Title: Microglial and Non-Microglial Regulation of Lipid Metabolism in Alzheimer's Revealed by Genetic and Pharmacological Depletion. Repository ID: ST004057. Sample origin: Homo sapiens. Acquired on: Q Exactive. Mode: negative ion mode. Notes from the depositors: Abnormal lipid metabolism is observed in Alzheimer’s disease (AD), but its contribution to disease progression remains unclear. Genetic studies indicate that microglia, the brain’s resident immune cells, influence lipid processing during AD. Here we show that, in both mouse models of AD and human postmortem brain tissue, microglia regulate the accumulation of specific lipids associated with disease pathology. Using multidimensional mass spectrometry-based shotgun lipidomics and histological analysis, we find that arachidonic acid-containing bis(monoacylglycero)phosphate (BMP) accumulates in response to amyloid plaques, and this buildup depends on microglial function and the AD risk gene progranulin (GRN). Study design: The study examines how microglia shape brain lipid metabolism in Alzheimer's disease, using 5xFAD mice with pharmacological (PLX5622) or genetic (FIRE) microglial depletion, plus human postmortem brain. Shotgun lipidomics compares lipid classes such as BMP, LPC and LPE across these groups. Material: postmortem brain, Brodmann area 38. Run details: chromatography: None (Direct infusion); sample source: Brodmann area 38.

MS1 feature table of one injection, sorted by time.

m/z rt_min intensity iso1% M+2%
575.164 2.35 2.6e4 - -
993.535 2.35 2.6e4 - -
809.565 2.35 2.0e4 - -
773.546 2.35 2.0e4 - -
858.921 2.35 1.9e4 - -
761.989 2.36 6.5e4 - -
749.526 2.36 5.1e4 - -
892.526 2.36 4.0e4 - -
678.397 2.36 3.9e4 - -
752.553 2.36 3.5e4 - -
958.783 2.36 3.0e4 - -
694.950 2.36 2.7e4 - -
854.489 2.36 2.7e4 - -
914.631 2.36 2.7e4 - -
943.532 2.36 2.6e4 - -
607.380 2.36 2.5e4 - -
660.382 2.36 2.3e4 - -
772.391 2.36 2.3e4 - -
643.428 2.36 2.2e4 - -
770.945 2.36 2.2e4 - -
559.468 2.36 2.1e4 - -
684.535 2.36 2.0e4 - -
700.478 2.37 3.0e4 88 -
817.528 2.37 2.9e4 - -
887.602 2.37 2.8e4 - -
802.510 2.37 2.4e4 - -
580.958 2.37 2.0e4 - -
567.530 2.37 2.0e4 - -
791.549 2.42 2.9e4 - -
782.427 2.42 2.8e4 - -
562.259 2.42 2.5e4 - -
580.860 2.42 2.2e4 - -
759.933 2.42 2.1e4 - -
958.913 2.42 1.9e4 - -
691.314 2.42 1.9e4 - -
759.494 2.42 1.9e4 - -
825.925 2.42 3.2e4 - -
792.539 2.42 3.2e4 - -
918.534 2.42 2.3e4 - -
978.544 2.42 1.9e4 - -
607.883 2.42 1.8e4 - -
804.341 2.42 1.7e4 - -
581.272 2.42 1.7e4 - -
908.530 2.44 2.0e4 - -
792.547 2.46 5.8e4 - -
776.551 2.46 5.1e4 - -
678.459 2.46 3.7e4 - -
649.402 2.46 2.6e4 - -
716.323 2.46 2.5e4 - -
849.504 2.46 2.4e4 - -
674.397 2.46 2.3e4 - -
765.303 2.46 2.1e4 - -
768.540 2.46 2.0e4 - -
793.514 2.46 1.9e4 - -
882.504 2.47 3.6e4 - -
571.285 2.47 2.8e4 - -
934.934 2.47 2.3e4 - -
762.514 2.47 2.1e4 - -
688.387 2.48 2.9e4 - -
625.938 2.48 2.4e4 - -
932.467 2.48 2.3e4 - -
582.374 2.48 2.0e4 - -
809.566 2.48 1.8e4 - -
794.943 2.49 2.5e4 - -
603.123 2.51 4.9e4 - -
678.459 2.51 3.5e4 - -
749.473 2.51 3.3e4 - -
775.928 2.51 3.2e4 64 -
577.436 2.51 3.1e4 - -
958.784 2.51 2.8e4 - -
588.325 2.51 2.8e4 - -
700.411 2.51 2.4e4 - -
586.309 2.51 2.3e4 - -
781.513 2.51 2.1e4 - -
835.567 2.51 2.0e4 - -
590.183 2.52 1.9e4 - -
579.273 2.54 3.5e4 - -
641.344 2.54 2.3e4 - -
925.917 2.54 2.0e4 - -
790.932 2.54 1.3e4 - -
886.599 2.55 3.6e4 - -
604.860 2.55 1.8e4 - -
752.506 2.57 2.6e4 - -
902.595 2.58 2.1e4 - -
916.492 2.59 5.8e4 - -
795.566 2.59 5.2e4 - -
744.548 2.59 4.4e4 - -
792.545 2.59 4.2e4 - -
688.292 2.59 3.0e4 - -
576.783 2.59 3.0e4 - -
587.366 2.59 2.8e4 - -
700.411 2.59 2.5e4 - -
816.526 2.60 6.4e4 - -
765.520 2.60 5.2e4 - -
806.563 2.60 5.0e4 - -
581.509 2.60 3.8e4 - -
864.495 2.60 3.6e4 - -
575.164 2.60 2.9e4 - -
623.292 2.60 2.7e4 - -
914.631 2.60 2.7e4 - -
565.533 2.60 2.7e4 - -
833.349 2.60 2.6e4 - -
955.556 2.60 2.5e4 - -
856.563 2.60 2.4e4 - -
872.529 2.60 2.2e4 - -
743.536 2.60 2.1e4 - -
592.305 2.60 2.0e4 - -
775.504 2.60 1.9e4 - -
808.563 2.60 1.8e4 - -
974.821 2.61 6.5e4 - -
834.480 2.61 6.4e4 - -
916.844 2.61 5.3e4 - -
777.557 2.61 5.3e4 - -
593.867 2.61 5.2e4 - -
776.551 2.61 5.1e4 - -
919.629 2.61 5.0e4 - -
882.503 2.61 5.0e4 - -
791.549 2.61 4.8e4 - -
795.510 2.61 4.8e4 - -
856.502 2.61 4.6e4 - -
744.511 2.61 4.4e4 - -
586.345 2.61 4.3e4 - -
843.587 2.61 3.9e4 49 -
821.546 2.61 3.7e4 - -
732.475 2.61 3.6e4 - -
828.453 2.61 3.5e4 - -
791.498 2.61 3.4e4 - -
644.834 2.61 3.4e4 - -
678.397 2.61 3.4e4 - -
698.966 2.61 3.3e4 - -
782.528 2.61 3.3e4 - -
607.381 2.61 3.2e4 102 -
918.534 2.61 3.2e4 - -
552.268 2.61 3.2e4 - -
975.525 2.61 3.0e4 - -
759.511 2.61 3.0e4 - -
888.474 2.61 2.9e4 - -
945.536 2.61 2.9e4 - -
759.494 2.61 2.8e4 - -
588.325 2.61 2.6e4 - -
950.525 2.61 2.5e4 - -
777.520 2.61 2.4e4 - -
762.514 2.61 2.4e4 - -
718.460 2.61 2.3e4 - -
870.544 2.61 2.3e4 - -
904.940 2.61 2.3e4 - -
817.529 2.63 1.8e4 - -
782.427 2.65 1.9e4 - -
800.516 2.66 1.7e4 - -
792.547 2.67 4.9e4 - -
831.531 2.67 2.1e4 - -
982.834 2.68 6.8e4 - -
760.981 2.68 5.8e4 - -
722.446 2.68 5.1e4 - -
699.472 2.68 4.8e4 - -
785.546 2.68 4.8e4 - -
626.945 2.68 4.4e4 - -
756.376 2.68 4.2e4 - -
634.331 2.68 4.2e4 - -
858.920 2.68 3.4e4 - -
887.602 2.68 3.1e4 - -
794.943 2.68 2.8e4 - -
710.945 2.68 2.5e4 - -
707.495 2.68 2.3e4 - -
977.778 2.68 2.2e4 - -
650.397 2.69 6.8e4 - -
917.650 2.69 6.7e4 - -
771.511 2.69 6.3e4 - -
722.464 2.69 6.2e4 - -
559.055 2.69 6.0e4 - -
820.542 2.69 5.9e4 - -
779.535 2.69 5.8e4 - -
742.532 2.69 5.7e4 - -
727.369 2.69 5.4e4 - -
593.231 2.69 5.3e4 - -
556.311 2.69 5.2e4 - -
957.780 2.69 5.1e4 - -
726.939 2.69 5.0e4 - -
819.511 2.69 4.8e4 - -
582.277 2.69 4.8e4 - -
699.489 2.69 4.7e4 - -
565.514 2.69 4.6e4 - -
679.354 2.69 4.6e4 - -
880.506 2.69 4.5e4 - -
700.411 2.69 4.5e4 - -
759.511 2.69 4.5e4 - -
720.512 2.69 4.4e4 - -
871.527 2.69 4.3e4 - -
678.459 2.69 4.2e4 - -
899.503 2.69 4.2e4 - -
855.494 2.69 4.2e4 - -
781.528 2.69 4.1e4 - -
716.517 2.69 4.1e4 58 -
681.467 2.69 4.1e4 - -
826.509 2.69 4.1e4 - -
851.556 2.69 4.0e4 - -
993.535 2.69 3.9e4 - -
879.599 2.69 3.9e4 - -
617.867 2.69 3.9e4 - -
787.848 2.69 3.8e4 - -
834.563 2.69 3.8e4 - -
623.292 2.69 3.6e4 - -
878.490 2.69 3.6e4 - -
682.584 2.69 3.5e4 - -
590.946 2.69 3.4e4 - -
810.938 2.69 3.3e4 - -
728.504 2.69 3.3e4 - -
771.528 2.69 3.2e4 - -
807.566 2.69 3.2e4 - -
914.631 2.69 3.2e4 - -
711.361 2.69 3.1e4 - -
943.795 2.69 3.1e4 - -
766.564 2.69 2.9e4 - -
700.981 2.69 2.8e4 - -
724.939 2.69 2.6e4 - -
893.529 2.69 2.6e4 - -
854.491 2.69 2.4e4 - -
588.325 2.69 2.4e4 - -
750.434 2.69 2.3e4 - -
602.016 2.69 2.3e4 - -
905.510 2.69 2.3e4 - -
674.397 2.72 2.0e4 - -
592.306 2.74 2.0e4 - -
690.392 2.74 1.9e4 - -
607.467 2.74 1.5e4 - -
782.427 2.76 2.0e4 - -
826.553 2.76 2.0e4 - -
564.531 2.76 6.7e4 - -
592.860 2.76 4.5e4 - -
644.835 2.76 3.1e4 - -
786.558 2.76 2.9e4 - -
800.516 2.76 2.8e4 - -
822.573 2.76 2.4e4 - -
993.536 2.77 3.0e4 - -
643.442 2.77 2.3e4 - -
719.460 2.77 1.6e4 - -
776.552 2.79 6.6e4 - -
782.491 2.79 6.2e4 - -
835.580 2.79 5.7e4 - -
792.545 2.79 5.6e4 - -
917.532 2.79 5.5e4 - -
678.398 2.79 5.4e4 - -
600.489 2.79 5.3e4 - -
628.538 2.79 5.1e4 - -
698.464 2.79 5.0e4 - -
907.526 2.79 4.4e4 - -
846.521 2.79 4.2e4 - -
843.587 2.79 3.9e4 - -
921.645 2.79 3.8e4 - -
872.833 2.79 3.6e4 - -
587.497 2.79 3.5e4 - -
643.549 2.79 3.3e4 - -
696.474 2.79 3.2e4 - -
981.509 2.79 3.1e4 - -
694.950 2.79 3.0e4 - -
834.783 2.79 2.8e4 - -
978.544 2.79 2.8e4 - -
809.931 2.79 2.7e4 - -
958.784 2.79 2.6e4 - -
943.797 2.79 2.5e4 - -
688.292 2.79 2.5e4 - -
975.913 2.79 2.4e4 - -
586.226 2.79 2.4e4 - -
980.560 2.80 5.7e4 - -
973.829 2.80 5.2e4 - -
674.361 2.80 4.7e4 - -
823.525 2.80 4.7e4 - -
603.123 2.80 4.1e4 - -
826.545 2.80 4.0e4 - -
565.534 2.80 3.0e4 - -
587.315 2.80 2.9e4 - -
680.950 2.80 2.8e4 - -
553.182 2.80 2.8e4 - -
752.003 2.83 5.1e4 - -
901.536 2.83 3.5e4 - -
933.525 2.83 1.8e4 - -
806.563 2.84 6.2e4 - -
841.567 2.84 6.0e4 - -
734.465 2.84 4.3e4 - -
787.847 2.84 3.6e4 - -
728.506 2.84 3.0e4 - -
679.354 2.84 2.3e4 - -
908.632 2.85 3.8e4 - -
921.645 2.86 6.5e4 - -
875.921 2.86 6.0e4 - -
720.512 2.86 5.7e4 - -
594.875 2.86 5.4e4 90 -
840.525 2.86 5.2e4 - -
678.459 2.86 5.0e4 - -
727.368 2.86 4.9e4 - -
581.366 2.86 4.7e4 - -
560.243 2.86 4.5e4 - -
772.542 2.86 4.4e4 - -
660.547 2.86 4.4e4 - -
690.939 2.86 4.2e4 - -
740.506 2.86 4.2e4 - -
749.473 2.86 4.2e4 - -
853.838 2.86 4.1e4 - -
607.380 2.86 4.0e4 - -
791.549 2.86 4.0e4 - -
608.947 2.86 4.0e4 - -
591.223 2.86 3.9e4 - -
849.504 2.86 3.8e4 - -
988.835 2.86 3.8e4 - -
851.554 2.86 3.6e4 - -
739.375 2.86 3.6e4 - -
762.514 2.86 3.6e4 - -
805.551 2.86 3.6e4 - -
660.442 2.86 3.5e4 - -
766.563 2.86 3.5e4 - -
623.292 2.86 3.4e4 - -
844.599 2.86 3.3e4 - -
552.268 2.86 3.3e4 - -
958.784 2.86 3.2e4 - -
618.875 2.86 3.0e4 - -
717.464 2.86 2.6e4 - -
791.497 2.86 2.4e4 - -
660.382 2.87 2.2e4 - -
835.558 2.88 5.4e4 - -
617.366 2.88 3.8e4 - -
994.935 2.88 3.5e4 - -
864.495 2.88 3.3e4 - -
586.309 2.88 3.3e4 - -
665.434 2.88 3.2e4 - -
887.603 2.88 3.2e4 - -
761.989 2.89 6.6e4 - -
933.645 2.89 6.3e4 - -
798.530 2.89 6.1e4 - -
792.545 2.89 5.8e4 62 -
795.566 2.89 5.8e4 - -
919.630 2.89 5.7e4 - -
580.358 2.89 4.7e4 - -
904.645 2.89 4.5e4 - -
882.505 2.89 4.4e4 - -
581.509 2.89 4.4e4 - -
688.387 2.89 3.5e4 - -
643.428 2.89 3.4e4 - -
781.513 2.89 3.1e4 - -
694.950 2.89 2.6e4 - -
817.529 2.89 2.1e4 - -
792.509 2.90 5.1e4 - -
714.996 2.90 3.8e4 - -
576.783 2.90 3.2e4 - -
800.516 2.90 3.1e4 - -
776.429 2.90 3.0e4 - -
691.314 2.90 2.7e4 - -
618.372 2.90 6.1e4 - -
588.274 2.90 5.1e4 - -
856.503 2.90 3.8e4 - -
562.259 2.90 3.5e4 - -
801.398 2.90 2.9e4 - -
741.377 2.91 6.2e4 - -
602.340 2.91 5.5e4 - -
644.834 2.91 3.5e4 - -
804.342 2.91 3.4e4 - -
616.357 2.91 3.1e4 - -
575.164 2.91 3.1e4 - -
783.493 2.91 3.1e4 - -
700.411 2.91 2.9e4 - -
700.981 2.91 2.8e4 111 -
868.594 2.91 2.6e4 - -
782.427 2.91 2.5e4 - -
581.867 2.92 3.0e4 - -
860.535 2.95 6.6e4 - -
771.387 2.95 6.4e4 - -
716.517 2.95 4.9e4 - -
650.397 2.95 4.5e4 - -
788.968 2.95 2.9e4 - -
879.492 2.95 2.9e4 - -
847.524 2.95 2.8e4 - -
809.930 2.95 2.6e4 - -
881.492 2.95 2.5e4 - -
710.945 2.96 2.4e4 - -
828.453 2.97 4.2e4 - -
888.473 2.97 2.7e4 - -
716.323 2.97 2.5e4 - -
762.514 2.98 3.9e4 - -
674.397 2.98 2.0e4 - -
780.523 3.00 2.6e4 - -
917.650 3.01 6.7e4 - -
841.569 3.01 6.1e4 - -
878.490 3.01 5.7e4 - -
746.481 3.01 5.5e4 - -
899.503 3.01 5.2e4 - -
834.488 3.01 5.0e4 - -
907.526 3.01 4.9e4 - -
649.402 3.01 4.9e4 - -
846.521 3.01 4.8e4 - -
700.478 3.01 4.8e4 - -
775.525 3.01 4.6e4 - -
844.599 3.01 4.2e4 - -
584.946 3.01 3.7e4 - -
802.510 3.01 3.3e4 - -
851.555 3.01 3.2e4 - -
918.534 3.01 3.0e4 - -
831.531 3.01 3.0e4 - -
617.867 3.01 3.0e4 - -
637.993 3.01 2.8e4 - -
854.491 3.01 2.8e4 - -
950.524 3.01 2.8e4 - -
